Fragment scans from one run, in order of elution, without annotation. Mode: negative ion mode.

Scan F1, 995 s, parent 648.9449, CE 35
dominant, >70% | 514.9626
major, 30-70% | 630.3922 606.3483 588.2714 415.2449
minor, 10-30% | 617.0978 616.3340 556.9128 512.2894 416.1547 381.0680 304.9322
trace, <10% | 629.4001 607.1599 598.2787 589.7117 574.1605 529.3613 468.2479 359.3044 344.4030 306.0396 283.0062 221.1534

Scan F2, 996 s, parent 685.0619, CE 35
dominant, >70% | 667.1711
major, 30-70% | 343.0818
minor, 10-30% | 581.2398 539.1852 521.2819 345.0901
trace, <10% | 625.3302 321.1100 303.0890

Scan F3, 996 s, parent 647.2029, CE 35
dominant, >70% | 605.3368 587.3104
minor, 10-30% | 615.4394 513.0128 415.1819 397.2209 305.0482 265.1293 245.0918
trace, <10% | 573.3920 569.2939 555.4456 379.1663 283.0662 263.2133

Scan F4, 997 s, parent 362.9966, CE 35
dominant, >70% | 191.0016
minor, 10-30% | 303.0546
trace, <10% | 132.9856

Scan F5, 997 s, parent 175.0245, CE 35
dominant, >70% | 114.9032
trace, <10% | 112.9984 70.9784

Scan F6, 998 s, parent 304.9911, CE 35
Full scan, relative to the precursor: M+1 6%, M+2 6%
dominant, >70% | 132.9641
major, 30-70% | 288.0666 272.1915 254.0524 134.0072
trace, <10% | 210.1814 179.0373 176.9749 159.8907 143.0372 128.0583 115.9678 114.9411

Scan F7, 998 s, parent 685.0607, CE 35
dominant, >70% | 667.2866
minor, 10-30% | 625.2528 581.2946 521.2275 342.9639 321.0636
trace, <10% | 539.1822 363.0903 344.8988 303.0606 216.8974

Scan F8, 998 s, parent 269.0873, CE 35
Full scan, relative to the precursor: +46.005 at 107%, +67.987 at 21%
dominant, >70% | 223.0250
major, 30-70% | 132.9793
minor, 10-30% | 225.1083
trace, <10% | 148.9866

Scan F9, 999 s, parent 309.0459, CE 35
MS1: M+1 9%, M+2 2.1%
dominant, >70% | 132.9048
minor, 10-30% | 291.0034 175.0081
trace, <10% | 114.9970

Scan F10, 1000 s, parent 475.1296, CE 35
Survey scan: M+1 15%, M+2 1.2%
dominant, >70% | 389.0226
major, 30-70% | 458.0700 440.2407
minor, 10-30% | 386.0573 371.2358 348.1522 342.1992 329.0084 316.3469 133.8834
trace, <10% | 380.4186 300.9426 191.2241 133.0410

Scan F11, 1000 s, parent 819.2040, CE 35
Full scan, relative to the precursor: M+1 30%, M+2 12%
dominant, >70% | 647.3174
trace, <10% | 775.4358 685.0206

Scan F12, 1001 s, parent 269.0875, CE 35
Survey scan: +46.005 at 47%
dominant, >70% | 223.1300 133.0329
minor, 10-30% | 225.1530

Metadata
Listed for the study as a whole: Petroselinum crispum, blank sample
MS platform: LTQ-FT (Thermo Fisher Scientific)
Sample: cultivar: Paramount; organism: Petroselinum crispum; treatment: cultivation shelf grown; tissue: shoot
Dataset: LC-MS analysis of parsley
